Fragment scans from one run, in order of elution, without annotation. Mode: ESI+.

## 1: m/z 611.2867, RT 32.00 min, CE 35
195.1306/14,
196.0707/9,
197.0769/6,
236.1261/6,
237.2688/8,
365.2713/8,
366.2560/10,
367.2574/13,
368.1514/7,
369.2287/12,
370.1805/10,
397.2014/39,
398.2245/69,
399.2260/100,
436.1386/6,
437.1324/11,
438.2796/13,
448.1618/21,
449.2513/83,
450.2209/98,
579.1977/58,
593.1693/7

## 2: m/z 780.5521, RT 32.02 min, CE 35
354.3818/15,
454.3505/21,
462.3256/22,
470.2120/33,
482.2497/20,
500.4965/49,
518.4105/49,
528.2377/15,
536.8040/17,
551.3530/23,
552.3506/44,
559.3594/25,
562.3958/20,
566.3565/13,
575.9446/16,
597.5949/39,
697.5164/100,
698.2800/30,
711.4233/25,
737.5473/33,
762.3566/56,
764.3766/22

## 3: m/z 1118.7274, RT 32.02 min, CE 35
665.3545/25,
791.7212/24,
793.5659/11,
862.9443/9,
873.3795/8,
881.3193/100,
908.8196/28,
956.5656/7,
963.4343/11,
1042.4604/20

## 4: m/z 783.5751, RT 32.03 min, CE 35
443.3264/23,
459.4730/32,
502.5137/88,
503.5174/65,
520.2416/50,
521.5671/28,
558.8946/56,
590.6692/34,
600.5976/18,
603.1472/30,
621.5090/41,
651.9053/20,
690.5458/42,
699.4161/29,
701.9368/30,
707.1990/33,
727.5460/31,
729.5744/24,
734.4859/19,
737.4166/20,
742.4204/24,
765.5257/100

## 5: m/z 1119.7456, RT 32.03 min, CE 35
466.9534/89,
610.5078/18,
649.3175/25,
742.5276/14,
913.2721/19,
985.1738/100,
1069.5416/40,
1101.4888/22

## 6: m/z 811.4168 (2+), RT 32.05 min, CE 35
308.2892/4,
666.2252/10,
666.9258/4,
679.7794/9,
680.5422/53,
723.0604/15,
728.6286/3,
736.4362/27,
737.0737/100,
788.4870/20,
793.3313/4,
794.0887/8,
801.8110/3,
995.4983/4,
1065.5076/3,
1066.4570/6,
1164.4478/8,
1165.4822/17,
1166.5365/6,
1221.4031/4,
1222.4985/7,
1223.4874/3

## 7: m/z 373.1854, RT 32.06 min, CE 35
109.1225/12,
131.1308/12,
163.0849/1,
164.1707/2,
177.1407/1,
196.9569/84,
215.1538/6,
266.8946/18,
269.2288/1,
285.2274/100,
299.2469/2,
303.1200/1,
306.1573/3,
310.8359/2,
313.1812/2,
329.2018/2,
342.9962/3,
344.0315/2,
354.7137/4

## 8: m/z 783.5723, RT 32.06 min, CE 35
453.2725/20,
502.3002/74,
503.4288/99,
520.0672/44,
554.0228/47,
564.0812/21,
600.6756/39,
611.2671/33,
616.9690/33,
621.5551/28,
669.2203/100,
685.6490/30,
700.7313/32,
701.7377/52,
702.6804/23,
707.4912/34,
708.1668/45,
723.5966/19,
736.9853/29,
741.9898/82,
747.6134/35,
773.8655/61

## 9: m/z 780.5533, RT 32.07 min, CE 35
268.7832/41,
397.1504/16,
493.3414/15,
500.3696/100,
502.4210/33,
520.2949/38,
552.4947/30,
569.3346/12,
600.5884/11,
609.3362/13,
621.0283/15,
642.6616/14,
662.2368/41,
680.6390/13,
686.5729/29,
697.5954/53,
738.4781/68,
747.6833/47,
751.5592/17,
758.4852/12,
762.3893/83,
763.4104/19

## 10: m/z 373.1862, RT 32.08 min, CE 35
109.1130/5,
127.1144/32,
131.1131/6,
196.9664/51,
215.1046/3,
266.3193/2,
266.9816/18,
271.1172/2,
285.0681/100

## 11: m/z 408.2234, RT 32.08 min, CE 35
222.1066/12,
238.2216/100,
240.2262/11,
258.2710/16,
305.9185/6,
314.0920/5,
318.3058/16,
320.3909/9,
345.1104/17,
347.7940/7,
360.8532/51,
365.7912/6,
367.0641/24,
370.2393/18,
372.7945/22,
375.6565/24,
378.1486/9,
380.4110/24,
387.6814/12,
390.2885/95,
390.9381/9,
398.7274/16

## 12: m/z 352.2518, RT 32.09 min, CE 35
166.0876/31,
182.1432/1,
184.0503/100,
185.1405/1

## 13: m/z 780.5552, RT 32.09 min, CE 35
381.0755/12,
426.1389/14,
500.3253/95,
502.5175/44,
518.2252/38,
520.5195/12,
524.8466/12,
553.8008/36,
569.4083/18,
582.3615/29,
585.4025/52,
618.1138/15,
641.6134/32,
662.2723/38,
663.2240/13,
674.1683/14,
684.9435/20,
697.3588/100,
711.4534/45,
720.1967/14,
744.1739/23,
761.9107/27

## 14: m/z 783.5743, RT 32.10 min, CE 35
313.2267/9,
437.2034/12,
447.1429/10,
502.5315/44,
503.4945/100,
520.3468/47,
521.3441/62,
528.5195/8,
551.6153/13,
553.7692/89,
571.0106/41,
642.5010/9,
645.2589/9,
654.8859/51,
697.1943/15,
709.3419/25,
712.3684/12,
723.6769/18,
737.1127/46,
740.3897/20,
746.8544/16,
765.3826/24

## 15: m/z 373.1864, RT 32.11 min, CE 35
109.0620/6,
127.1219/26,
131.1227/7,
197.0731/54,
215.0211/6,
266.9151/15,
285.1682/100

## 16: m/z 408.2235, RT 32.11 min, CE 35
167.0676/5,
226.8190/3,
238.2746/100,
251.9593/2,
254.2406/3,
301.0792/4,
304.9990/4,
311.8273/2,
326.2501/5,
330.7172/5,
348.2484/11,
357.6914/10,
364.1535/5,
370.3699/4,
373.1745/22,
380.1315/6,
391.8280/18,
398.9729/32

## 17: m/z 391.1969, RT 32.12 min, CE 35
130.1483/7,
149.0632/100,
167.1269/34,
255.2845/3,
260.9996/6,
265.3209/6,
279.0653/15,
284.3518/3,
302.1511/4,
303.0992/6,
308.9817/7,
310.2610/4,
323.1281/6,
330.2056/5,
331.3038/4,
345.2644/4,
346.8687/91,
359.3320/5,
363.3437/8,
366.8371/5,
373.2043/21,
374.1452/12

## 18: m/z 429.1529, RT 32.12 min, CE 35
149.0530/41,
165.1333/100,
191.1194/25,
205.1249/25,
215.1163/25,
241.1042/86,
283.9080/25,
286.9216/31,
310.9389/27,
323.2622/31,
327.2679/62,
328.2876/27,
341.3415/57,
347.3140/93,
368.9198/46,
383.4432/47,
393.1088/43,
396.4188/19,
400.3279/49,
401.2674/72,
410.9672/28,
411.6725/51

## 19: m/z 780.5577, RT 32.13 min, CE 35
453.1701/10,
469.2404/53,
479.4097/13,
492.2706/17,
499.3630/13,
500.3286/70,
502.3770/20,
518.4611/69,
520.5007/71,
551.4562/48,
552.3943/28,
585.2313/21,
586.3860/13,
660.1284/26,
682.3362/24,
691.7647/14,
694.0872/14,
697.2914/100,
726.3470/14,
738.9630/14,
749.4876/19,
766.8355/25

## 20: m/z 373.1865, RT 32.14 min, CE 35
109.0818/6,
127.0364/33,
131.1208/9,
196.9898/60,
215.0937/4,
266.8625/20,
285.1168/100

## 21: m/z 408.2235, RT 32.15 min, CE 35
225.1489/5,
238.2745/80,
244.1195/2,
261.2240/9,
269.3371/6,
277.0712/4,
282.0443/2,
301.3503/13,
308.1170/5,
312.1923/3,
317.3381/13,
330.2031/10,
344.2953/6,
364.2748/3,
367.2740/9,
373.0863/46,
381.1219/18,
384.4472/2,
390.3732/100,
391.4391/3,
394.1433/7,
398.6588/4

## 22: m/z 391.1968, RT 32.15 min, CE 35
149.1337/100,
167.0620/15,
220.9511/8,
237.1667/6,
244.8708/5,
257.1772/4,
279.1571/22,
283.1191/4,
309.0810/36,
320.3585/10,
323.2009/9,
339.7106/4,
346.7485/60,
354.1953/4,
354.9416/5,
362.8981/8,
368.7322/7,
371.1820/8,
373.2090/7,
376.2370/7,
377.2473/4,
382.2710/21

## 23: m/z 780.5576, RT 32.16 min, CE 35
296.9755/43,
379.1565/53,
500.4189/59,
502.5057/100,
518.2563/84,
520.4868/50,
553.9653/66,
566.4525/70,
630.1401/58,
681.5916/25,
691.3269/31,
697.4346/43,
698.8392/31,
708.4254/27,
715.0989/68,
719.5532/73,
733.9232/43,
748.3619/35,
757.5123/46,
762.2933/43,
763.1696/55,
763.9791/53

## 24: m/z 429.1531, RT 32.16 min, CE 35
165.1488/83,
177.1329/44,
189.1974/30,
241.7786/41,
262.8329/26,
275.2620/24,
295.1038/19,
299.1803/18,
316.2128/81,
317.2514/19,
322.2297/50,
327.0156/25,
338.0634/18,
341.1552/19,
344.2307/20,
347.7723/74,
349.1030/26,
385.1374/21,
397.2652/71,
401.4340/53,
410.3839/100,
411.4913/66

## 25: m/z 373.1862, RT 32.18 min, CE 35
127.0739/33,
131.1401/8,
197.0782/64,
215.1759/3,
266.8861/19,
285.0882/100

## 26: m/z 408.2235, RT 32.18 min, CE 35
193.2462/70,
210.0840/18,
248.8387/22,
267.1798/21,
334.0953/20,
339.0604/14,
349.3192/61,
352.1613/21,
365.1238/17,
367.1247/100,
373.2735/83,
376.2722/17,
380.9717/67,
391.1886/66,
392.4825/68,
394.0659/72

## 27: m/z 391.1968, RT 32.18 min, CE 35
149.0247/100,
167.1567/25,
233.2945/3,
279.0250/16,
284.3166/3,
288.8432/5,
299.0501/3,
300.9503/7,
309.1463/16,
323.1924/3,
329.2711/3,
331.2595/6,
342.2915/8,
345.1694/9,
345.9650/6,
346.9973/11,
349.9560/4,
361.4229/7,
370.0080/4,
373.3139/15,
376.3352/32,
382.2871/3

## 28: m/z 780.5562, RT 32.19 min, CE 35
451.4462/14,
500.3940/95,
502.3950/25,
518.2774/25,
520.1637/36,
554.0100/11,
597.3198/21,
615.8340/34,
618.0936/21,
653.2986/37,
675.0926/15,
679.4327/12,
680.5816/19,
681.3804/24,
682.6022/14,
695.4556/12,
697.4068/69,
698.4677/12,
726.8495/11,
729.7729/21,
762.4418/100,
771.8047/37

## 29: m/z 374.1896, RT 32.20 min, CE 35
109.0657/2,
110.0703/3,
127.0917/30,
128.1709/11,
131.1516/4,
132.0911/3,
144.1335/1,
164.1605/9,
164.9773/4,
196.9698/39,
198.0041/41,
219.0262/3,
261.0789/2,
266.8224/3,
268.1016/10,
285.1476/35,
286.1556/100,
316.0581/2,
330.0992/2,
337.9091/1,
346.1861/4,
359.0219/2

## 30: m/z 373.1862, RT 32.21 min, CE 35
109.0737/7,
127.1637/29,
131.1486/8,
197.0664/61,
215.0610/4,
267.0799/16,
285.1606/100

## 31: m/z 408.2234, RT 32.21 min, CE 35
186.1055/12,
216.1812/5,
232.2887/6,
234.9414/10,
238.1848/16,
255.0026/5,
281.9948/10,
301.1698/33,
323.3170/8,
325.2291/15,
330.8155/18,
336.9732/17,
348.3515/11,
352.2294/12,
357.1056/10,
366.3295/19,
367.2809/26,
393.3385/8,
394.0800/100,
399.7353/56

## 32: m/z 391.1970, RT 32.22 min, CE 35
149.0356/100,
164.0493/5,
164.8120/5,
167.0882/30,
184.0031/4,
205.1909/3,
255.2577/4,
271.3069/3,
275.0623/4,
293.8568/7,
300.9012/5,
305.3300/4,
308.9191/13,
310.0118/5,
329.1605/5,
342.3556/5,
345.2263/4,
346.9250/7,
363.2660/7,
363.8855/5,
373.0461/5,
376.1378/28

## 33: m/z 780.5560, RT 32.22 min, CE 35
403.0754/18,
431.3088/10,
444.3381/24,
456.3229/23,
500.4592/74,
502.3735/78,
518.4366/51,
549.1033/21,
552.1393/18,
597.6412/21,
608.5027/27,
618.4463/23,
622.6716/15,
663.6136/17,
697.4362/27,
698.6065/35,
711.7575/44,
712.6165/10,
720.4431/16,
721.3973/44,
762.2042/52,
762.8170/100

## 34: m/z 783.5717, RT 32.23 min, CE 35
249.0168/10,
441.2189/9,
457.7176/8,
474.1913/18,
488.8972/34,
502.2988/96,
520.3370/62,
571.6198/16,
600.6564/9,
603.8146/32,
621.4285/8,
636.2224/19,
642.5429/31,
652.9477/8,
661.8953/35,
697.2133/9,
698.6752/16,
701.4068/24,
708.8851/58,
722.4128/43,
747.3776/14,
765.3095/100

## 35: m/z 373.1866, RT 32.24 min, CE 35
109.0949/11,
127.0757/39,
131.1685/6,
197.1007/54,
215.1414/1,
246.8225/2,
267.0179/18,
285.1427/100,
292.7913/1,
327.2748/3,
329.1145/1,
339.9650/1,
354.7450/3,
370.9062/1

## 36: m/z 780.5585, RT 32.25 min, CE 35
353.2638/19,
398.1657/21,
441.0515/36,
453.2503/17,
477.3850/29,
478.7079/25,
496.5073/19,
502.4383/80,
519.1821/23,
520.1591/38,
551.4977/37,
582.2260/77,
584.5575/19,
597.5226/30,
618.5931/30,
639.3865/23,
697.5273/100,
698.4741/25,
737.4041/17,
740.8660/43,
763.0220/21,
763.9748/27

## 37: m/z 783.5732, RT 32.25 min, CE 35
335.9316/15,
449.5432/12,
457.0938/9,
502.2923/100,
503.4541/68,
520.5731/39,
521.3705/44,
543.5690/11,
553.4680/36,
569.4966/23,
576.4077/20,
603.4808/18,
637.3742/10,
639.5536/10,
652.6396/11,
653.6248/11,
679.4443/12,
683.4550/9,
723.5526/17,
728.5716/27,
737.3878/23,
765.3891/96

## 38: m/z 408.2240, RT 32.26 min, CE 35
123.0976/6,
136.1140/12,
136.9776/5,
162.8400/6,
239.0725/9,
262.1552/12,
270.1819/10,
292.2479/9,
312.2657/18,
317.3772/5,
318.3092/15,
324.3963/9,
346.3152/6,
358.2167/12,
362.3540/6,
363.9888/23,
367.1164/15,
380.2603/4,
390.2243/100,
390.8558/8,
393.8843/13,
398.8287/17

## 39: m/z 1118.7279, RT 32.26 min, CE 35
346.2849/29,
476.3619/9,
487.3327/16,
744.4949/36,
794.1879/15,
809.2518/38,
841.7808/46,
926.0948/54,
955.8292/100,
956.6178/16,
986.5951/71,
1058.3345/40,
1090.0673/50,
1091.7220/56,
1100.1138/38

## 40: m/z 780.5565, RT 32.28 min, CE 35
395.9952/60,
409.1099/53,
453.2150/90,
470.2964/45,
500.3052/43,
502.5052/84,
518.2300/100,
520.4080/87,
548.9097/71,
571.3276/41,
584.2018/36,
597.5964/44,
617.3771/51,
618.4300/40,
680.4682/35,
682.4493/36,
684.5782/57,
697.4245/40,
721.3902/34,
736.8796/61,
755.9091/43,
762.4127/40

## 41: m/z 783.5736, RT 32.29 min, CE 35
335.3102/15,
377.2986/22,
413.0697/11,
458.2848/13,
502.4877/81,
503.3929/46,
520.4570/59,
521.3724/16,
523.2161/11,
532.3460/19,
548.1575/11,
553.6668/75,
568.4335/34,
585.6530/10,
613.4671/21,
621.3681/23,
657.0317/19,
693.5508/10,
708.8558/22,
737.3130/35,
739.5635/13,
765.2482/100

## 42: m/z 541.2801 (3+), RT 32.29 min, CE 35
456.2427/1,
491.3886/12,
498.0129/3,
509.6131/11,
519.5834/1,
525.6791/8,
582.6840/2,
626.2031/2,
680.1245/4,
736.5356/100,
737.4090/4

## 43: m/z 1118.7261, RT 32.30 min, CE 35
724.3290/34,
764.3759/22,
881.4623/14,
946.0995/31,
956.3422/27,
984.4490/10,
985.3303/12,
987.3073/100,
1084.4370/33

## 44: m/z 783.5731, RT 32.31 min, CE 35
446.1048/17,
478.2601/16,
502.4593/100,
503.4210/7,
520.4700/78,
521.4544/40,
524.0408/14,
553.4921/87,
559.0193/18,
576.7772/10,
600.5927/15,
621.0126/16,
622.1207/16,
630.2184/7,
641.2688/12,
683.4725/35,
700.3080/14,
708.9625/28,
737.4778/19,
752.4057/20,
754.4514/8,
765.5325/19

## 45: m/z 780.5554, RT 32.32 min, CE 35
389.0932/26,
396.1359/27,
408.3649/36,
453.3354/23,
470.1545/29,
500.5093/47,
502.3020/89,
520.3431/53,
551.6701/19,
582.3810/23,
595.4089/20,
597.3987/27,
614.6822/28,
618.3600/28,
668.4021/28,
677.2162/29,
697.5703/58,
704.6179/22,
725.5385/75,
739.9481/21,
762.5939/100,
763.2512/32

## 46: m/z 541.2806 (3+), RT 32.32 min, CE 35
456.2275/1,
482.0715/1,
491.3523/13,
497.8999/3,
509.6830/8,
525.6945/6,
529.3178/1,
533.6276/1,
582.6341/2,
626.1933/1,
679.9799/5,
736.5149/100,
737.4147/3,
1065.4507/1

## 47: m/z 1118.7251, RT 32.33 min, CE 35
409.3862/27,
439.2090/23,
601.4166/40,
647.5693/54,
665.1423/12,
827.4965/18,
877.6921/13,
929.3308/59,
956.7198/24,
978.8438/100,
1003.8505/27,
1057.7999/48,
1080.6606/17,
1100.6694/49

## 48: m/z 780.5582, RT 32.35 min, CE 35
425.3893/19,
469.0020/34,
470.4600/20,
471.1915/15,
500.3042/75,
502.3013/41,
527.2982/25,
549.3187/18,
553.0558/80,
562.2943/19,
567.1152/30,
568.6318/17,
615.3644/25,
618.4952/32,
639.6212/24,
642.3692/16,
662.1036/17,
663.4716/17,
697.5034/100,
707.6243/15,
736.1706/30,
740.6819/21

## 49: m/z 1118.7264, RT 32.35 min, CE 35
543.0990/30,
681.8036/37,
713.2520/49,
727.0215/12,
829.7505/63,
926.3195/9,
955.9075/100,
956.6664/11,
986.8702/6,
1015.3773/26,
1074.4023/16

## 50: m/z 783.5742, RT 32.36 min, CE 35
261.3247/27,
390.1829/40,
413.1017/22,
415.1188/19,
473.1671/51,
502.3872/100,
503.5116/63,
520.4414/69,
521.3689/50,
522.5242/26,
553.3530/84,
566.4229/34,
598.3686/19,
599.8228/26,
600.8553/43,
639.3978/61,
647.3873/35,
661.4627/22,
724.3904/19,
739.2021/38,
765.2609/40,
766.7319/75

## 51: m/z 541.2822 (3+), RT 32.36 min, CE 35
456.2277/1,
482.0203/2,
491.3412/11,
497.8752/4,
509.6354/8,
524.7103/1,
525.6946/6,
582.6401/2,
626.3231/1,
679.8333/2,
680.4405/2,
736.5071/100,
737.4343/2,
808.3103/1

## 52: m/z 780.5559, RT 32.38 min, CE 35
470.4409/42,
479.4819/20,
498.4551/21,
500.4409/33,
502.4739/40,
518.4731/65,
520.4174/37,
551.2226/24,
566.6201/23,
584.1912/26,
597.4522/29,
615.3502/21,
663.5056/31,
697.4520/100,
698.7027/48,
705.7914/28,
710.4472/25,
722.3681/23,
737.3127/28,
748.2165/36,
754.4562/31,
762.2304/91

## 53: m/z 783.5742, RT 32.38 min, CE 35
292.9991/14,
472.3253/13,
502.2488/88,
503.3844/92,
520.3947/100,
521.3415/19,
553.7573/61,
560.9486/14,
587.7103/48,
599.4989/10,
609.3643/31,
611.4395/11,
621.2004/9,
670.8713/11,
678.3403/15,
700.8642/42,
701.8229/55,
702.5235/22,
707.8840/21,
739.6285/23,
747.3277/16,
765.3210/90

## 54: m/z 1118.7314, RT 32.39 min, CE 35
491.3861/30,
635.6313/45,
680.3588/92,
809.5417/56,
816.0925/100,
1014.9908/28

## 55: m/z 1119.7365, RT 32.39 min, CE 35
683.2858/42,
793.7562/35,
803.1766/51,
945.1837/22,
957.6053/62,
987.7494/31,
1003.5590/30,
1004.5876/79,
1005.6809/42,
1020.9548/29,
1031.5876/37,
1044.2124/100,
1101.5645/45

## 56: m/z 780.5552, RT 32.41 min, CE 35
448.2905/13,
468.9251/60,
482.2943/84,
500.5312/46,
502.6911/30,
518.7758/19,
520.2801/44,
551.3604/43,
552.3344/14,
553.9241/52,
597.4350/39,
600.5108/30,
618.6583/14,
626.3171/20,
652.4921/15,
656.5539/17,
666.3746/15,
697.3030/100,
745.5156/14,
752.7118/13,
762.3834/90,
763.5421/14

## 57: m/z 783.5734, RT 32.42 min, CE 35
354.9035/7,
479.5735/7,
502.4459/100,
503.5007/58,
520.6727/66,
521.5412/65,
543.3163/24,
554.4731/35,
564.5468/25,
585.5384/25,
590.9033/17,
603.3897/29,
621.7449/14,
624.3882/26,
693.1738/7,
723.4721/14,
738.9941/15,
742.1348/15,
756.5977/10,
764.7811/32,
765.5571/44,
766.2097/8

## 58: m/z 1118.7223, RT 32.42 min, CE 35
498.4799/17,
663.2197/48,
681.7653/59,
762.8528/23,
779.0708/92,
791.5050/57,
795.5666/37,
802.6345/16,
940.4500/29,
956.6368/100,
989.2748/25,
1058.5698/39,
1100.5844/41

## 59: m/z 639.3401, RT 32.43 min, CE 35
192.9895/10,
210.9740/8,
267.2131/9,
311.2701/12,
319.3577/7,
325.3202/8,
353.1431/9,
377.1332/8,
410.9951/7,
420.9517/7,
427.1859/64,
455.3624/12,
459.2479/12,
477.4056/100,
483.5814/8,
489.2750/7,
493.3662/8,
590.9701/14,
603.1744/9,
607.2669/9,
617.3558/10,
621.2628/55

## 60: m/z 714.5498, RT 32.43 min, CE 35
255.2894/5,
356.3844/18,
484.7196/25,
491.5146/11,
530.9630/6,
534.6011/10,
552.3736/5,
573.5097/100,
582.3101/5,
596.1737/8,
601.4014/5,
614.2323/6,
633.6193/8,
645.2172/16,
649.5406/22,
668.1243/7,
670.0252/7,
671.8561/11,
678.2306/19,
696.3729/83,
697.3653/14,
705.3417/8

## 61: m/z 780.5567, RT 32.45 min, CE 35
418.3081/27,
436.3663/12,
437.0864/25,
470.3445/23,
497.3932/13,
500.4996/76,
502.2947/85,
518.6584/42,
520.4320/60,
524.5514/28,
551.5199/26,
552.1514/19,
570.4130/27,
582.5687/17,
618.7322/17,
646.4634/49,
655.4730/12,
698.8337/100,
711.0546/12,
720.1989/34,
733.8083/11,
744.2602/12

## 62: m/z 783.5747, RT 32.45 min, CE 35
502.3973/100,
503.3680/70,
520.3235/46,
553.7736/78,
561.3967/14,
563.2518/14,
571.2863/22,
586.5102/10,
588.2827/20,
597.2148/11,
621.0174/51,
663.7281/18,
673.2399/9,
678.0673/22,
698.3217/11,
721.7371/10,
723.3083/15,
742.7946/10,
751.4352/20,
760.5427/24,
765.3596/47,
773.7473/17

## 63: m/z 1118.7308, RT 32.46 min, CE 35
486.3385/41,
598.6608/10,
794.5983/31,
881.2288/29,
917.2881/24,
956.2102/100,
962.7003/50,
998.1582/8,
1100.7881/37

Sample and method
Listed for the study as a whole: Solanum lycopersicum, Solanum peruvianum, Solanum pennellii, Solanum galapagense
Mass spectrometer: LTQ-FT (Thermo Fisher Scientific)
Sample: cultivar: LA0716; tissue: fruit; organism: Solanum pennellii
Project: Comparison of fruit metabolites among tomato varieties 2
